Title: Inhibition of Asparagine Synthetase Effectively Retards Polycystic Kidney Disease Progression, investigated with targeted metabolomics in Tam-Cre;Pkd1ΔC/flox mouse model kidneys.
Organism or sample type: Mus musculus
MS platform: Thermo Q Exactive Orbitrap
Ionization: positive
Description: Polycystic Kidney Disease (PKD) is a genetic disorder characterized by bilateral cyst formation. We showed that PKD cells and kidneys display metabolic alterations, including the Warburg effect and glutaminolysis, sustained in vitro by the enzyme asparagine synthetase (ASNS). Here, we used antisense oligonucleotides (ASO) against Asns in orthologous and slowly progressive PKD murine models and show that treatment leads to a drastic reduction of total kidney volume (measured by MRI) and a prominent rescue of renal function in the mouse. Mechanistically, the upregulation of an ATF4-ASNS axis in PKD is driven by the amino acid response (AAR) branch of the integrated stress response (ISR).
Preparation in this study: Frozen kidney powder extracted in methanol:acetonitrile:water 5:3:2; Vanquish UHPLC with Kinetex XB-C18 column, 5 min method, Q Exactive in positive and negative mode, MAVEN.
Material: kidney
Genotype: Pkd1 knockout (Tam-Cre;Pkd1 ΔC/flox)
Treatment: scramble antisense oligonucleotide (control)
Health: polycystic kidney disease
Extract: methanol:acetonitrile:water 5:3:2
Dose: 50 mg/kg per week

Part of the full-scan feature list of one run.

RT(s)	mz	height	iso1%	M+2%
227	568.340	9.9e5	34	-
227	118.086	9.1e5	-	-
227	354.932	4.8e5	-	-
227	221.994	4.5e5	-	-
227	133.032	7.8e5	-	-
227	311.633	7.3e5	-	-
227	291.890	5.9e5	-	-
227	334.912	5.5e5	-	-
227	370.246	4.8e5	-	-
227	293.885	4.8e5	-	-
227	315.929	4.3e5	-	-
227	133.031	4.1e5	-	-
227	123.040	4.0e5	-	-
227	272.902	2.6e5	-	-
227	138.995	2.1e6	-	-
227	119.528	1.8e6	-	-
227	100.014	1.7e6	-	-
227	161.970	1.7e6	-	-
227	145.954	1.5e6	-	-
227	167.986	1.4e6	-	-
227	143.981	1.4e6	-	-
227	228.008	1.3e6	-	-
227	185.983	1.3e6	-	-
227	92.503	1.2e6	-	-
227	332.911	1.1e6	-	-
227	307.900	1.1e6	-	-
227	285.893	1.0e6	-	-
227	78.999	9.4e5	-	-
227	332.916	8.0e5	-	-
227	326.920	7.5e5	-	-
227	291.885	7.5e5	-	-
227	101.010	6.6e5	-	-
227	163.965	6.5e5	-	-
227	407.825	6.0e5	-	-
227	129.536	5.9e5	-	-
227	190.978	4.9e5	-	-
227	125.972	4.6e5	-	-
227	327.918	4.1e5	-	-
227	492.713	4.1e5	-	-
227	157.988	4.0e5	-	-
227	177.981	4.0e5	-	-
227	106.520	3.7e5	-	-
227	142.984	3.6e5	-	-
227	169.984	3.5e5	-	-
227	134.530	3.4e5	-	-
227	114.526	3.3e5	-	-
227	331.914	3.1e5	-	-
227	359.167	3.0e5	-	-
227	126.536	3.0e5	-	-
227	114.518	3.0e5	-	-
227	70.991	2.9e5	-	-
227	572.335	2.2e5	-	-
227	450.727	2.1e5	-	-
227	68.994	2.1e6	-	-
227	82.537	1.8e6	-	-
227	101.509	1.7e6	-	-
227	120.026	1.4e6	-	-
227	224.012	1.3e6	-	-
227	91.009	1.3e6	-	-
227	305.899	1.3e6	-	-
227	117.960	1.3e6	-	-
227	133.530	1.2e6	-	-
227	181.014	1.2e6	-	-
227	151.035	9.6e5	-	-
227	200.000	9.5e5	-	-
227	120.526	9.5e5	-	-
227	153.993	9.3e5	-	-
227	73.532	8.8e5	-	-
227	185.997	8.3e5	-	-
227	211.011	8.2e5	-	-
227	118.028	7.2e5	-	-
227	286.892	7.2e5	-	-
227	401.761	6.9e5	66	-
227	132.032	6.3e5	-	-
227	121.023	5.8e5	-	-
227	410.750	5.3e5	44	-
227	95.044	5.0e5	-	-
227	203.022	4.6e5	-	-
227	271.894	4.6e5	-	-
227	152.047	4.2e5	-	-
227	435.758	4.1e5	-	-
227	169.006	3.5e5	-	-
227	488.226	3.4e5	-	-
227	491.713	3.3e5	71	-
227	425.260	3.2e5	-	-
227	443.756	3.2e5	-	-
227	160.984	3.1e5	-	-
227	155.987	2.8e5	-	-
227	153.959	2.6e5	-	-
227	92.005	2.5e5	-	-
227	147.952	2.5e5	-	-
228	184.001	2.1e6	-	-
228	407.756	2.0e6	-	-
228	100.011	1.3e6	-	-
228	140.962	1.3e6	-	-
228	105.520	1.1e6	-	-
228	108.518	9.5e5	-	-
228	478.330	9.1e5	25	-
228	131.035	8.2e5	-	-
228	172.977	8.2e5	-	-
228	175.492	7.9e5	-	-
228	101.012	7.2e5	-	-
228	142.959	7.1e5	-	-
228	444.764	6.7e5	-	-
228	184.485	6.6e5	41	-
228	163.984	6.0e5	-	-
228	69.994	5.9e5	-	-
228	101.010	5.3e5	-	-
228	139.041	4.9e5	-	-
228	133.975	4.4e5	-	-
228	214.946	4.2e5	-	-
228	496.724	4.2e5	-	-
228	130.035	3.8e5	-	-
228	145.980	3.8e5	-	-
228	421.277	3.7e5	-	-
228	208.015	3.4e5	-	-
228	142.987	3.4e5	-	-
228	290.913	3.0e5	-	-
228	497.724	2.9e5	-	-
228	234.459	2.9e5	-	-
228	503.713	2.8e5	-	-
228	506.360	2.8e5	-	-
228	432.266	2.6e5	-	-
228	505.729	2.4e5	-	-
228	139.527	2.2e5	-	-
228	128.951	2.0e5	-	-
228	343.286	2.1e6	51	-
228	423.758	2.0e6	51	-
228	158.986	1.6e6	-	-
228	122.547	1.5e6	-	-
228	125.986	1.2e6	-	-
228	167.013	1.2e6	-	-
228	411.758	8.8e5	55	-
228	131.022	8.7e5	-	-
228	196.017	7.9e5	-	-
228	117.026	6.8e5	-	-
228	399.265	6.3e5	-	-
228	479.713	6.3e5	50	-
228	131.023	6.2e5	-	-
228	137.988	6.1e5	-	-
228	436.766	6.0e5	44	-
228	313.929	5.8e5	-	-
228	119.514	5.7e5	-	-
228	449.726	5.2e5	-	-
228	119.515	5.2e5	-	-
228	91.006	5.2e5	-	-
228	129.524	4.8e5	-	-
228	271.916	4.8e5	-	-
228	157.974	4.6e5	-	-
228	428.269	4.4e5	-	-
228	267.125	3.5e5	-	-
228	405.750	3.1e5	67	-
228	408.249	2.9e5	-	-
228	411.740	2.7e5	-	-
228	143.997	2.5e5	-	-
228	425.268	2.3e5	-	-
228	418.250	2.1e5	-	-
228	812.544	1.9e5	-	-
228	108.023	1.1e6	-	-
228	117.025	9.1e5	-	-
228	196.994	6.5e5	-	-
228	213.946	6.1e5	-	-
228	165.983	5.6e5	-	-
228	150.996	5.5e5	-	-
228	96.011	5.3e5	-	-
228	393.740	5.2e5	67	-
228	379.250	5.0e5	66	-
228	94.546	4.9e5	-	-
228	97.969	4.0e5	-	-
228	496.340	3.6e5	-	-
228	420.277	3.5e5	-	-
228	118.017	3.5e5	-	-
228	83.038	3.2e5	-	-
228	310.162	3.0e5	-	-
228	91.028	2.5e5	-	-
228	504.345	2.4e5	-	-
228	158.972	2.0e5	-	-
228	125.530	2.0e6	-	-
228	99.012	1.8e6	-	-
228	137.038	1.4e6	-	-
228	408.258	1.1e6	37	-
228	419.756	1.1e6	69	-
228	168.999	9.7e5	-	-
228	438.298	7.6e5	-	-
228	102.536	6.5e5	-	-
228	127.972	6.2e5	-	-
228	114.558	5.4e5	-	-
228	397.263	4.4e5	-	-
228	445.265	4.0e5	-	-
228	422.761	4.0e5	-	-
228	196.997	3.7e5	-	-
228	566.382	3.6e5	-	-
228	107.518	3.5e5	-	-
228	410.761	3.3e5	-	-
228	115.527	3.3e5	-	-
228	425.252	3.1e5	-	-
228	160.972	2.5e5	-	-
228	126.030	2.4e5	-	-
228	431.766	2.3e5	-	-
229	81.521	1.8e6	-	-
229	431.756	1.7e6	47	-
229	105.016	1.4e6	-	-
229	178.991	1.2e6	-	-
229	161.494	7.5e5	-	-
229	352.291	6.1e5	49	-
229	140.951	5.8e5	-	-
229	169.977	4.7e5	-	-
229	166.004	4.4e5	-	-
229	398.761	4.2e5	-	-
229	417.750	3.8e5	-	-
229	416.263	3.7e5	-	-
229	67.996	3.2e5	-	-
229	124.978	2.4e5	-	-
229	310.654	2.0e5	-	-
229	181.996	8.2e5	15	-
229	117.028	5.8e5	-	-
229	191.001	3.8e5	-	-
229	150.988	3.3e5	-	-
229	172.991	2.7e5	-	-
229	524.371	2.3e5	-	-
229	119.957	1.5e5	-	-
229	125.964	4.5e5	-	-
229	96.515	4.3e5	-	-
229	166.991	4.0e5	-	-
229	131.023	2.7e5	-	-
229	193.504	2.2e5	-	-
229	480.215	2.1e5	-	-
229	259.620	1.8e5	-	-
229	301.631	1.8e5	-	-
230	105.520	8.4e5	-	-
230	300.633	7.3e5	-	-
230	119.029	5.5e5	-	-
230	349.596	3.9e5	-	-
230	337.596	2.2e5	-	-
230	289.631	2.2e5	-	-
230	403.743	2.2e5	-	-
230	155.975	2.0e5	-	-
230	272.914	1.6e5	-	-
230	117.028	5.2e5	-	-
230	464.313	2.1e5	-	-
230	202.509	1.6e5	-	-
230	225.987	1.2e5	-	-
230	81.521	1.6e6	-	-
230	494.324	5.4e5	-	-
230	133.033	2.9e5	-	-
230	74.060	2.2e5	-	-
230	411.252	1.3e5	-	-
230	274.625	4.5e5	-	-
231	85.076	5.6e5	-	-
231	113.029	2.1e5	-	-
231	101.071	1.9e5	-	-
231	177.981	1.7e5	-	-
231	104.031	1.4e5	-	-
231	247.468	1.2e5	-	-
231	128.951	1.0e5	-	-
231	318.908	1.1e5	-	-
231	98.014	1.2e6	-	-
231	246.862	2.1e5	-	-
231	113.021	1.2e5	-	-
231	156.991	1.7e6	-	-
231	91.505	1.4e6	-	-
231	81.521	1.2e6	-	-
231	149.988	9.2e5	-	-
231	113.518	3.1e5	-	-
231	88.076	1.4e5	-	-
232	271.227	1.0e5	-	-
232	91.009	3.0e5	-	-
232	415.171	1.4e5	-	-
232	80.037	1.3e5	-	-
232	199.181	9.6e4	-	-
232	116.524	1.9e6	-	-
232	131.023	2.5e5	-	-
232	87.510	1.1e5	-	-
233	81.521	1.1e6	-	-
233	295.871	2.0e5	-	-
233	308.858	1.9e5	-	-
233	124.978	1.1e5	-	-
233	77.999	2.2e6	-	-
233	149.940	1.9e5	-	-
233	173.957	1.7e5	-	-
233	191.962	1.5e5	-	-
233	215.983	1.0e5	-	-
234	119.014	1.9e6	-	-
234	318.887	9.6e5	-	-
234	213.983	4.9e5	-	-
234	170.961	3.1e5	-	-
234	154.986	1.9e5	-	-
234	316.891	1.4e5	-	-
234	118.050	1.3e5	-	-
234	98.510	6.2e5	-	-
234	203.971	1.8e5	-	-
234	215.980	1.7e5	-	-
234	254.915	1.5e5	-	-
234	158.949	1.4e5	-	-
234	279.857	1.4e5	-	-
234	69.494	1.0e5	-	-
234	115.964	1.2e6	-	-
234	199.975	9.3e5	-	-
234	167.013	6.0e5	-	-
234	199.029	2.4e5	-	-
234	133.927	1.6e5	-	-
234	93.004	1.4e5	-	-
234	130.979	1.3e5	-	-
234	131.521	1.1e5	-	-
234	130.967	9.2e4	-	-
234	282.910	2.2e6	-	-
234	241.884	5.6e5	-	-
234	201.976	5.5e5	-	-
234	117.028	5.4e5	-	-
234	72.937	2.5e5	-	-
234	269.138	1.2e5	-	-
234	405.239	1.1e5	-	-
235	119.029	6.0e5	-	-
235	143.959	3.9e5	-	-
235	280.915	3.3e5	-	-
235	113.518	2.5e5	-	-
235	277.860	2.5e5	-	-
235	158.003	1.2e6	-	-
235	154.994	2.8e5	-	-
235	940.885	1.2e5	-	-
235	114.517	1.0e5	-	-
235	153.998	1.0e5	-	-
235	109.524	1.1e6	-	-
235	98.014	1.0e6	-	-
235	259.894	4.1e5	-	-
235	283.910	2.6e5	-	-
235	270.106	1.6e5	-	-
235	332.911	9.5e4	-	-
235	69.495	9.5e4	-	-
235	107.020	8.4e5	-	-
235	113.029	3.1e5	-	-
235	285.400	2.4e5	-	-
235	327.918	1.9e5	-	-
235	89.003	1.7e5	-	-
235	441.189	1.5e5	-	-
235	206.020	1.5e5	-	-
235	303.884	1.2e5	-	-
236	405.824	1.5e5	-	-
236	234.957	1.4e5	-	-
236	102.009	8.5e4	-	-
236	67.996	2.1e5	-	-
236	92.504	1.9e5	-	-
236	90.005	8.0e5	-	-
236	98.016	4.6e5	-	-
236	127.979	3.1e5	-	-
236	113.029	2.8e5	-	-
236	320.884	2.1e5	-	-
236	173.985	1.6e5	-	-
236	124.978	1.2e5	-	-
236	135.970	1.1e5	-	-
237	143.959	4.5e5	-	-
237	197.001	2.3e5	-	-
237	132.978	1.8e5	-	-
237	273.097	1.2e5	-	-
237	143.963	1.0e5	-	-
237	90.007	1.9e6	-	-
237	326.920	5.3e5	-	-
237	131.035	5.0e5	-	-
237	182.980	3.8e5	-	-
237	107.518	3.5e5	-	-
237	161.494	3.3e5	-	-
237	182.980	3.3e5	-	-
237	129.979	3.0e5	-	-
237	141.955	2.2e5	-	-
237	119.536	1.5e5	-	-
237	157.006	1.4e5	-	-
237	199.180	1.2e5	-	-
237	115.522	1.2e5	-	-
237	290.913	9.9e4	-	-
237	103.956	8.5e4	-	-
237	111.968	1.9e6	-	-
237	149.988	7.3e5	-	-
237	117.530	4.7e5	-	-
237	112.967	4.5e5	-	-
237	160.006	3.6e5	-	-
237	72.937	3.1e5	-	-
237	249.593	2.4e5	-	-
237	96.961	2.4e5	-	-
237	288.889	2.4e5	-	-
237	160.964	2.3e5	-	-
237	456.168	2.0e5	-	-
237	199.949	1.7e5	-	-
237	131.032	1.1e5	-	-
237	143.981	1.1e5	-	-
237	155.994	1.9e6	-	-
237	105.520	1.3e6	-	-
237	83.536	2.5e5	-	-
237	120.526	2.4e5	-	-
237	160.973	2.2e5	-	-
237	121.966	1.7e5	-	-
237	345.931	1.4e5	-	-
237	152.489	1.0e5	-	-
238	305.899	1.4e6	-	-
238	98.014	1.3e6	-	-
238	87.004	1.1e6	-	-
238	172.006	7.7e5	-	-
238	119.523	6.9e5	-	-
238	247.943	3.6e5	-	-
238	203.081	3.6e5	-	-
238	183.982	3.5e5	-	-
